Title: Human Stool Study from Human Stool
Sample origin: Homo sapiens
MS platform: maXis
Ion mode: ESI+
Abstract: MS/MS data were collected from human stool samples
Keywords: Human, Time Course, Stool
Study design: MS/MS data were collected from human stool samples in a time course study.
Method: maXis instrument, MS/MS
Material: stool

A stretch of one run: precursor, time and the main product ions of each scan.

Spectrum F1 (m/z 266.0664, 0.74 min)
Peak m/z:
91.056,104.054,108.080,113.029,117.053,118.063,120.082,122.072,123.075,126.036,129.098,138.123,139.089,142.088,144.047,145.050,146.025,146.046,149.078,152.058,161.106,164.034,164.075,165.102,166.086,167.078,168.060,174.059,177.098,190.055,209.125,213.120,219.082,222.076,230.078,249.064
int:
4.0,3.7,4.7,12.4,3.3,6.0,5.5,100.0,12.5,6.8,5.6,4.1,3.4,3.5,55.0,4.0,4.9,3.2,8.6,7.4,3.3,4.1,4.0,13.7,5.2,4.1,3.5,4.2,3.3,4.5,4.1,3.7,3.4,3.4,3.6,3.7

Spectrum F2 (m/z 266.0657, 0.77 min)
Peak m/z:
110.072,113.029,120.045,120.076,122.072,123.076,126.037,129.101,130.061,136.073,137.044,144.047,145.053,146.023,146.058,149.082,149.118,150.091,152.071,157.105,158.088,165.103,166.087,168.063,186.051,187.070,192.113,201.052,204.063,207.111,210.099,218.073,220.104,232.096,247.147,250.112
int:
5.3,8.0,3.9,4.6,100.0,8.9,4.8,5.0,4.3,4.3,4.0,68.7,6.5,5.3,5.4,4.9,4.4,6.1,4.2,4.0,4.6,16.7,7.2,3.8,3.5,3.7,4.1,3.6,3.6,4.9,4.6,3.4,3.6,5.3,3.5,3.9

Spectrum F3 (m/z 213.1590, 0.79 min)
Peak m/z:
92.048,103.055,105.063,106.027,107.037,117.057,119.071,120.044,120.080,121.085,123.093,125.067,129.102,130.067,133.055,135.030,136.038,137.069,138.057,148.039,148.075,150.104,152.033,153.045,154.051,156.079,166.086,169.106,176.070,177.072,179.968,193.103,194.082,195.082,197.110,200.144
int:
8.7,15.4,19.8,13.6,9.2,9.5,13.6,15.2,80.5,9.0,10.7,10.7,15.0,12.4,12.9,18.1,12.9,9.6,9.9,12.8,100.0,9.6,12.0,12.4,8.5,9.5,20.1,10.6,93.5,30.3,10.1,8.6,15.4,18.2,9.0,9.1

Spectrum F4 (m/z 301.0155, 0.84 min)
Peak m/z:
107.061,108.068,120.046,126.094,133.062,135.030,136.038,148.039,149.043,153.042,154.048,160.080,162.053,166.050,167.088,169.062,170.074,184.073,185.081,185.165,186.089,187.092,194.076,204.033,206.030,208.059,219.044,220.048,221.058,222.062,223.054,224.057,235.110,264.085,274.121,283.108
int:
9.2,25.8,7.0,3.6,3.3,4.3,7.2,16.6,3.7,4.4,4.6,4.2,3.5,15.6,4.2,9.1,7.0,4.2,67.5,5.6,100.0,10.1,3.8,18.5,8.1,3.9,6.9,3.7,57.5,9.6,13.0,5.0,3.1,3.7,3.3,3.3

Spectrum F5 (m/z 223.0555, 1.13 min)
Peak m/z:
107.060,108.068,109.073,115.052,119.059,120.079,124.087,126.056,132.076,134.058,135.030,135.063,136.040,139.059,140.084,144.076,148.043,159.081,160.077,160.989,161.050,161.107,164.033,169.059,170.065,176.111,178.999,185.082,186.089,187.093,188.071,197.132,208.060,208.103,221.056,223.055
int:
22.7,75.1,12.1,9.8,10.4,13.9,14.2,21.1,10.6,15.2,16.0,9.9,22.4,9.6,9.6,15.2,12.9,13.1,27.0,14.3,12.9,21.4,31.3,20.5,12.7,11.8,15.4,69.2,100.0,24.6,11.8,9.8,10.2,11.8,24.2,11.5

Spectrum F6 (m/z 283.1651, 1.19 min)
Peak m/z:
101.061,110.058,114.066,121.103,135.032,136.035,141.072,146.060,148.043,153.043,154.063,165.054,174.057,176.071,177.121,178.083,180.062,183.111,184.115,192.097,195.113,202.051,204.065,205.065,208.122,213.094,220.061,222.122,223.088,223.147,248.057,263.052,263.107,266.064,268.094,283.165
int:
22.8,26.4,18.1,22.4,43.7,17.5,22.2,25.8,34.3,19.3,19.4,66.8,44.8,18.8,20.4,18.1,20.8,83.2,24.2,18.2,25.8,41.1,32.2,23.0,22.2,18.5,30.2,17.9,22.4,23.0,66.8,23.8,19.6,19.6,18.2,100.0

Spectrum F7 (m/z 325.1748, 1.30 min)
Peak m/z:
120.081,129.100,132.042,136.079,154.050,162.089,176.048,180.115,183.119,189.103,195.089,196.042,207.112,208.117,209.074,221.071,224.034,224.113,226.078,228.099,233.106,237.066,249.065,249.158,250.134,256.017,263.043,263.143,265.060,279.172,283.074,293.055,305.116,311.063,323.150,325.173
int:
17.3,5.3,6.9,6.6,8.1,6.1,5.5,5.4,5.6,6.8,7.7,6.7,15.5,5.3,5.6,5.7,7.0,5.6,6.1,5.7,6.9,15.8,26.5,5.6,6.1,6.4,5.6,5.1,20.6,5.1,5.7,100.0,5.8,50.5,6.2,10.6

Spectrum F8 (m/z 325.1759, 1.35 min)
Peak m/z:
101.061,125.073,126.091,141.062,144.102,146.070,148.041,153.040,160.041,162.060,164.032,165.050,166.053,182.043,189.105,194.041,196.038,197.104,204.090,207.113,221.071,224.027,225.125,231.089,238.113,249.065,265.062,265.103,265.129,267.081,291.042,292.080,292.683,293.056,311.066,325.176
int:
5.3,6.3,6.8,6.4,5.6,4.6,7.0,5.5,6.3,6.7,6.2,5.6,6.1,4.5,6.6,4.7,8.6,4.6,5.1,27.9,4.6,6.0,13.8,5.0,5.2,14.9,26.9,6.2,5.9,5.9,7.0,7.2,5.3,100.0,58.5,17.6

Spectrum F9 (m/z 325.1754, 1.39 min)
Peak m/z:
98.058,110.075,121.065,125.071,127.049,136.039,144.103,148.037,156.080,158.060,164.033,166.056,177.142,178.087,181.074,189.101,196.104,207.111,209.069,210.109,218.054,221.067,225.123,234.085,234.117,249.064,265.060,281.052,282.185,293.055,294.064,296.112,311.065,311.117,323.119,325.173
int:
5.1,5.1,4.4,8.3,4.2,7.1,6.9,6.1,4.7,5.2,7.7,5.7,4.3,5.2,5.2,5.5,4.6,23.2,7.5,8.2,4.3,4.4,9.1,4.3,4.6,29.2,16.4,4.5,4.9,100.0,5.8,5.2,40.5,4.7,5.1,18.8

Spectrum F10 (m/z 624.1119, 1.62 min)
Peak m/z:
178.049,190.018,196.062,208.027,226.039,232.919,252.019,270.027,290.930,331.951,351.970,383.031,385.069,386.072,393.972,395.968,403.081,413.006,413.977,415.971,427.020,429.059,430.005,431.012,445.031,447.070,455.985,475.989,477.989,540.004,540.998,558.011,622.028
int:
2.6,2.3,5.8,2.7,3.9,2.0,3.4,4.1,2.3,2.3,3.1,3.1,10.1,3.5,4.4,2.2,2.5,2.6,4.2,3.5,2.8,3.4,2.4,2.6,2.9,5.4,4.4,6.1,5.5,16.1,2.1,7.1,100.0

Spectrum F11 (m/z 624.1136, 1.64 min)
Peak m/z:
178.048,190.017,196.060,204.975,208.026,226.037,234.006,270.025,329.959,331.952,341.085,359.093,360.088,367.063,383.029,385.072,386.073,393.969,403.083,413.006,413.978,414.973,415.972,427.022,429.058,430.065,445.027,447.068,448.078,455.988,475.991,477.988,540.007,558.015,622.029,622.188
int:
7.4,4.4,6.1,2.4,4.5,3.0,3.8,5.1,3.0,2.9,2.5,4.0,2.2,2.4,4.0,18.6,2.5,5.9,7.9,2.5,4.2,2.3,3.3,2.8,6.9,3.6,5.7,7.7,3.2,2.8,5.0,7.9,26.5,6.4,100.0,2.8

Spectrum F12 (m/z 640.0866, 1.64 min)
Peak m/z:
134.060,178.047,196.060,205.990,223.998,249.980,251.975,265.998,267.990,270.035,332.042,359.029,364.013,365.029,374.062,381.037,382.021,383.031,384.034,385.025,399.039,400.038,401.044,402.037,425.025,427.020,428.024,430.031,442.028,443.035,444.025,445.032,446.036,447.039,463.045,498.947
int:
12.3,8.2,8.6,4.2,5.8,8.9,4.6,5.0,15.0,5.0,6.0,4.7,4.3,5.0,4.8,8.1,7.2,86.7,21.6,8.6,4.1,6.5,24.4,4.8,8.9,65.8,17.7,3.8,3.8,9.2,45.1,100.0,31.4,6.2,10.6,4.1
